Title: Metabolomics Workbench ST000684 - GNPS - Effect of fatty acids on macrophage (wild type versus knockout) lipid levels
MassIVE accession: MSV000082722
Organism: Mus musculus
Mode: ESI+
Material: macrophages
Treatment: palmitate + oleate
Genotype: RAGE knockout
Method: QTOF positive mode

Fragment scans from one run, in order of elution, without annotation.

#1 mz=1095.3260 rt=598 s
Large, above 20% of base peak:
1095.325
Medium, 5-20%:
1030.857
Small, below 5%:
1000.786 1060.902 59.062 1029.853 760.554 999.814 849.705 1035.732

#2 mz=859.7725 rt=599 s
Large, above 20% of base peak:
859.765 774.667
Small, below 5%:
824.761 842.761 59.063 764.509 614.559 585.538 588.515 799.668

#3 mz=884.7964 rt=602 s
Large, above 20% of base peak:
884.802
Medium, 5-20%:
799.677 611.536 537.518 625.519 867.772 849.777
Small, below 5%:
539.525 313.255 610.542

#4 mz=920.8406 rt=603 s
Large, above 20% of base peak:
575.504 649.520 621.489 903.745
Medium, 5-20%:
311.239 647.504 623.503
Small, below 5%:
293.227 339.289 599.504

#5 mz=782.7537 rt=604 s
Large, above 20% of base peak:
782.747 509.480 537.512 523.471
Small, below 5%:
495.439 551.504 524.473 184.072 508.481 599.501

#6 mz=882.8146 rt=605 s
Large, above 20% of base peak:
537.487 847.775 623.508 800.680 609.536 549.485 609.483
Medium, 5-20%:
865.749 611.564 865.799

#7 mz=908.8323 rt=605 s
Large, above 20% of base peak:
908.825 873.787
Medium, 5-20%:
635.557 826.699 551.501 609.547 891.807 625.537 561.521 563.517

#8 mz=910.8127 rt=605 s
Large, above 20% of base peak:
910.818
Medium, 5-20%:
825.694 563.530 893.795 611.535 651.534
Small, below 5%:
565.538 875.796 637.476 551.502

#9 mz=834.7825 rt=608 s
Large, above 20% of base peak:
834.782 575.503
Medium, 5-20%:
563.530 537.518 535.497 561.518
Small, below 5%:
577.521 547.473 549.484 589.526

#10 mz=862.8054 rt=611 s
Large, above 20% of base peak:
862.799
Medium, 5-20%:
573.487 593.570 591.559 565.540 563.522 567.554 589.479 827.762 575.500

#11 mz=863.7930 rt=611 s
Large, above 20% of base peak:
863.802
Medium, 5-20%:
574.490 828.764
Small, below 5%:
594.573 590.484 592.562 591.557 565.542 725.700 846.720

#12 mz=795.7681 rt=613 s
Large, above 20% of base peak:
523.471 551.503 795.769
Small, below 5%:
722.681

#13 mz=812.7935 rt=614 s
Large, above 20% of base peak:
567.556 539.525 523.471 812.792
Medium, 5-20%:
524.475 538.523 553.511 566.553
Small, below 5%:
537.519 211.205

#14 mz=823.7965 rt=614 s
Large, above 20% of base peak:
550.493 578.523 524.477 549.487 523.472 577.520 552.512
Medium, 5-20%:
551.502
Small, below 5%:
806.738

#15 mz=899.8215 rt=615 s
Large, above 20% of base peak:
553.510 552.507 882.760 626.517 554.513 625.511 600.507 624.508 551.503
Medium, 5-20%:
550.491

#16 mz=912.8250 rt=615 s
Large, above 20% of base peak:
912.823 567.557 639.559 623.504
Medium, 5-20%:
895.799 311.237 877.810 566.554
Small, below 5%:
293.227 638.573

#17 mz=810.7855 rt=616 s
Large, above 20% of base peak:
537.518 551.502 810.784
Medium, 5-20%:
552.506 536.516 523.472 565.550
Small, below 5%:
239.236

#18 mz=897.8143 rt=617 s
Large, above 20% of base peak:
552.506 551.503 624.508 625.519 623.504 880.748
Medium, 5-20%:
881.757 313.270 311.238 312.241

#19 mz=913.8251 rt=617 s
Large, above 20% of base peak:
913.831
Medium, 5-20%:
566.553 640.568 625.518 896.811 567.556 568.558
Small, below 5%:
313.256 624.507 878.813

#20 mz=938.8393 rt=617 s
Large, above 20% of base peak:
938.843 593.575
Medium, 5-20%:
639.564 649.520 921.813 903.827
Small, below 5%:
311.237 638.579 592.570 878.697

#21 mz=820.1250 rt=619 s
Large, above 20% of base peak:
549.479 551.493 547.486 577.510 801.734 802.849 184.073 803.504 679.552
Medium, 5-20%:
575.515

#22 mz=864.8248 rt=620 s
Large, above 20% of base peak:
864.822 593.572 575.503 565.541 591.558 567.557 577.519
Medium, 5-20%:
576.508 564.539 847.797

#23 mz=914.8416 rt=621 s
Large, above 20% of base peak:
914.837 625.520 567.557 593.573 641.573 897.814
Medium, 5-20%:
611.881 610.873 615.558 313.254

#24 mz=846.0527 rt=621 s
Large, above 20% of base peak:
573.483 603.531 661.603 577.500 575.492 547.502 563.555 549.496 771.719 828.807

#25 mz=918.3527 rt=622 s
Large, above 20% of base peak:
613.891 918.351 614.898 612.885 615.894
Small, below 5%:
611.911 88.113 615.521 915.422

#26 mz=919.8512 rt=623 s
Large, above 20% of base peak:
614.896 615.899 613.893 919.847
Medium, 5-20%:
88.113 616.904
Small, below 5%:
612.888

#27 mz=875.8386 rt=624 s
Large, above 20% of base peak:
576.506 602.522 575.502 604.537 578.521 601.518 577.517 603.535 858.764
Medium, 5-20%:
552.507

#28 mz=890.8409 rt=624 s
Large, above 20% of base peak:
890.836 601.519 591.557 593.572
Medium, 5-20%:
567.557 617.573 873.813 603.534
Small, below 5%:
602.520 855.794

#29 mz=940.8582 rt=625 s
Large, above 20% of base peak:
940.851
Medium, 5-20%:
593.571 923.818 651.531 641.566
Small, below 5%:
567.555 595.591 667.586 652.535 313.253

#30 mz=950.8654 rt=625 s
Large, above 20% of base peak:
651.535 603.535 933.793 577.520 677.551
Medium, 5-20%:
339.284 313.259
Small, below 5%:
629.548 321.257 947.784

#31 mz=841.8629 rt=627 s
Large, above 20% of base peak:
568.560 567.557 552.506
Medium, 5-20%:
553.510 551.503
Small, below 5%:
566.554 239.237

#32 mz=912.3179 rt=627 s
Large, above 20% of base peak:
912.314 639.593 625.530 877.824 591.534 551.503 565.548 830.730 895.802 608.857

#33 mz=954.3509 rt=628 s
Large, above 20% of base peak:
655.561 654.551 937.810 605.545 607.560 653.549 604.539
Medium, 5-20%:
936.816 603.540 681.583

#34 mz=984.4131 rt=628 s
Large, above 20% of base peak:
102.128 924.682 637.563 637.533 552.505 949.843 88.114 967.766
Medium, 5-20%:
967.834 580.558

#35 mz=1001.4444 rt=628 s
Large, above 20% of base peak:
920.571 905.779 699.530 656.552 855.736 655.550 829.676 168.118 984.644 845.761

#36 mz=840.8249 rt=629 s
Large, above 20% of base peak:
567.556 551.502 840.823 552.507
Medium, 5-20%:
566.554
Small, below 5%:
239.237 568.560 255.291 838.135 565.749

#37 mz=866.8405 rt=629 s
Large, above 20% of base peak:
567.556 593.572 577.518 866.840 578.525
Medium, 5-20%:
566.555 592.570 849.815
Small, below 5%:
265.253 864.074

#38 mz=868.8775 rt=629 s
Large, above 20% of base peak:
579.528 568.562 594.578 595.581 569.565 567.558 593.574
Medium, 5-20%:
578.523 577.520 552.507

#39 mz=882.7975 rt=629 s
Large, above 20% of base peak:
593.574 583.613
Medium, 5-20%:
594.579
Small, below 5%:
582.609

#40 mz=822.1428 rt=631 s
Large, above 20% of base peak:
549.489 551.503 523.473 577.513
Medium, 5-20%:
566.564 577.539 184.073 551.537
Small, below 5%:
805.751 778.306

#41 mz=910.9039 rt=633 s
Large, above 20% of base peak:
910.894
Medium, 5-20%:
88.113 102.129
Small, below 5%:
577.517 603.535 103.131 578.519 564.545 907.881 568.562

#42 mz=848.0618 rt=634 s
Large, above 20% of base peak:
577.511 575.509 549.488 760.574 566.539 548.509 566.559
Medium, 5-20%:
603.564 574.481 565.545

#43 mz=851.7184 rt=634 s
Large, above 20% of base peak:
578.522 577.518 552.506 551.503
Medium, 5-20%:
834.767
Small, below 5%:
239.237 849.070 265.253 313.275 240.240

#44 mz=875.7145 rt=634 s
Large, above 20% of base peak:
577.519 603.536
Small, below 5%:
859.770

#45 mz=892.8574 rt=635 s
Large, above 20% of base peak:
593.573 892.855 603.535
Medium, 5-20%:
592.571 604.542 875.832
Small, below 5%:
265.254 889.999 594.582

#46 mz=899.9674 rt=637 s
Large, above 20% of base peak:
579.533 553.576 554.583 627.535 599.502 883.776
Medium, 5-20%:
642.572 626.518 610.531 641.573

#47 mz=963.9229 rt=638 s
Large, above 20% of base peak:
963.917 881.756
Medium, 5-20%:
88.113
Small, below 5%:
882.780 102.128 882.742 946.843 104.070 89.116 619.559

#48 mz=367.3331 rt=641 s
Large, above 20% of base peak:
88.113 89.117
Medium, 5-20%:
367.337
Small, below 5%:
322.311

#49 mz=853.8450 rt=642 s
Large, above 20% of base peak:
580.537 552.506 579.533 551.502
Small, below 5%:
581.542 239.237 553.510 851.079 780.759

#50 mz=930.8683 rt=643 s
Large, above 20% of base peak:
913.820 657.577 629.545 656.573 580.540 628.542 581.544 579.534
Medium, 5-20%:
627.537 655.568

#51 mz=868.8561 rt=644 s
Large, above 20% of base peak:
595.589 567.557 579.535 868.856
Medium, 5-20%:
580.542 551.505 566.557 594.587
Small, below 5%:
596.596 568.562

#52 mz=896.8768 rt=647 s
Large, above 20% of base peak:
896.875 597.594 577.518 623.611
Medium, 5-20%:
607.558 596.592 578.523 595.583 594.576
Small, below 5%:
622.609

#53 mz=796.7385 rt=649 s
Large, above 20% of base peak:
523.504 551.504 537.521
Medium, 5-20%:
779.756

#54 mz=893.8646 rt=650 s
Large, above 20% of base peak:
594.575 592.565 605.551 620.572 593.564 578.523 577.518 619.565
Medium, 5-20%:
606.556 595.589

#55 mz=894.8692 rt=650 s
Large, above 20% of base peak:
894.864 595.587 593.573 605.551
Medium, 5-20%:
621.597 577.520
Small, below 5%:
606.549 594.569 567.557 620.569

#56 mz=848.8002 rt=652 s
Large, above 20% of base peak:
848.793 549.522 575.528 577.518
Medium, 5-20%:
563.539 831.782 603.534 551.521 591.567 589.551

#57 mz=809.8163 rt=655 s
Large, above 20% of base peak:
537.524
Medium, 5-20%:
553.578 551.503 793.766
Small, below 5%:
552.503 567.558

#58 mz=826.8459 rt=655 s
Large, above 20% of base peak:
553.576 537.524
Medium, 5-20%:
753.733 567.558 809.819 552.508 551.505 538.527
Small, below 5%:
552.571 752.730

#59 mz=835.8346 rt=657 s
Large, above 20% of base peak:
563.541 537.526 577.521
Medium, 5-20%:
819.781 553.580 578.522 579.594 551.501

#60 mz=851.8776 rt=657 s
Large, above 20% of base peak:
578.526 552.512 577.522 551.507
Medium, 5-20%:
563.540 834.809
Small, below 5%:
564.539 579.528 592.564

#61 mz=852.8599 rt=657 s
Large, above 20% of base peak:
553.577 579.558 563.541 578.525 551.504 552.508 835.834
Medium, 5-20%:
577.521 593.571 564.545

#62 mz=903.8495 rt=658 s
Large, above 20% of base peak:
903.841 604.541
Medium, 5-20%:
603.536
Small, below 5%:
59.063 886.803 605.545

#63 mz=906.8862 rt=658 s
Large, above 20% of base peak:
633.581 605.550 607.565 577.520 551.503 579.535
Medium, 5-20%:
889.826
Small, below 5%:
634.589 606.556 608.572

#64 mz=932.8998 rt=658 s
Large, above 20% of base peak:
659.599 633.583 577.520 551.504 605.552 631.567
Medium, 5-20%:
603.537 915.842
Small, below 5%:
88.113 634.589

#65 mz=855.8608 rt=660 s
Large, above 20% of base peak:
782.775 599.500 716.722 853.120
Medium, 5-20%:
573.486 577.518 582.583 853.028 551.505 566.555

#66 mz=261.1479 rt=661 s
Large, above 20% of base peak:
98.977 201.063 159.026 160.038
Medium, 5-20%:
200.057 99.976
Small, below 5%:
140.986

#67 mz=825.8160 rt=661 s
Large, above 20% of base peak:
825.810 552.509
Medium, 5-20%:
551.505 752.729
Small, below 5%:
823.175 808.787

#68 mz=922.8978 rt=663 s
Large, above 20% of base peak:
623.615 649.613 633.583 593.573 648.600 577.522 621.599
Medium, 5-20%:
567.560 552.508 553.503

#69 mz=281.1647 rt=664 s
Large, above 20% of base peak:
151.028 150.026 149.023 281.167
Medium, 5-20%:
207.092 206.092
Small, below 5%:
205.085 121.029 122.030 123.034

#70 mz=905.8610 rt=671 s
Large, above 20% of base peak:
905.852
Medium, 5-20%:
606.552 605.550 604.537
Small, below 5%:
603.535 59.063 617.593 632.631 632.582 631.576

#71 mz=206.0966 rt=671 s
Large, above 20% of base peak:
150.026 164.955 149.024 119.028
Medium, 5-20%:
121.025 188.990 129.954 105.957 113.972 104.990

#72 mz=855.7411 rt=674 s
Large, above 20% of base peak:
855.740 782.769
Medium, 5-20%:
599.501
Small, below 5%:
781.764 582.580 577.520 573.485 551.508 853.115 566.551

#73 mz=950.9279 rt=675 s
Large, above 20% of base peak:
950.929
Medium, 5-20%:
661.615 651.654 593.571 677.665
Small, below 5%:
567.554 933.921 577.523 677.630 565.545

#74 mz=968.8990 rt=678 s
Large, above 20% of base peak:
968.896 951.875 619.599
Medium, 5-20%:
669.617 591.571 695.633
Small, below 5%:
627.525 593.591 883.777 623.630

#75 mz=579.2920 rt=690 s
Large, above 20% of base peak:
301.141
Medium, 5-20%:
579.290

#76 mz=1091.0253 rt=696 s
Large, above 20% of base peak:
1091.033 817.767 791.748
Medium, 5-20%:
1074.005
Small, below 5%:
551.506 577.519 561.524 535.508

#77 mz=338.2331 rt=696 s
Large, above 20% of base peak:
59.062 60.083
Medium, 5-20%:
60.065 149.023 279.159 255.150 205.089 321.316
Small, below 5%:
88.112 303.317

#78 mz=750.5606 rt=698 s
Large, above 20% of base peak:
750.556 369.352
Medium, 5-20%:
88.112
Small, below 5%:
387.292 609.521 361.271 364.258 390.272 184.071 709.365

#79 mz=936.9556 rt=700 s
Large, above 20% of base peak:
647.631 637.670 663.687
Medium, 5-20%:
855.745 919.927 593.575 648.640 579.594 567.555
Small, below 5%:
663.624

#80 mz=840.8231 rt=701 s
Large, above 20% of base peak:
840.825 567.557 551.502
Small, below 5%:
566.552 552.506 655.566

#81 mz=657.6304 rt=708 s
Large, above 20% of base peak:
657.629
Small, below 5%:
592.375 621.084 440.385 622.425 621.585 310.047 309.046 123.117 640.432

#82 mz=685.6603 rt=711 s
Large, above 20% of base peak:
685.661
Small, below 5%:
391.286 649.117 123.116 649.615 468.413 149.022 279.159 683.464 467.409

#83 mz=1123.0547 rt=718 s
Large, above 20% of base peak:
1123.061 863.771 849.794 537.525 551.504
Medium, 5-20%:
1106.036

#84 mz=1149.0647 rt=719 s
Large, above 20% of base peak:
1149.077 889.787 875.809
Medium, 5-20%:
577.519 537.523 849.792 551.502 563.539 1132.046 863.771

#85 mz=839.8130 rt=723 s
Large, above 20% of base peak:
839.825 566.554 551.502
Small, below 5%:
654.553 565.547 567.560 552.507 655.574 449.362 762.517

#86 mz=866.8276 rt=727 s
Large, above 20% of base peak:
866.833 579.533 567.556 593.574
Medium, 5-20%:
577.519
Small, below 5%:
578.524 671.646 672.147 566.557 592.568

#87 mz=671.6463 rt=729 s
Large, above 20% of base peak:
671.643
Medium, 5-20%:
573.485 551.504
Small, below 5%:
635.099 393.298 123.117 635.604 669.504 670.003
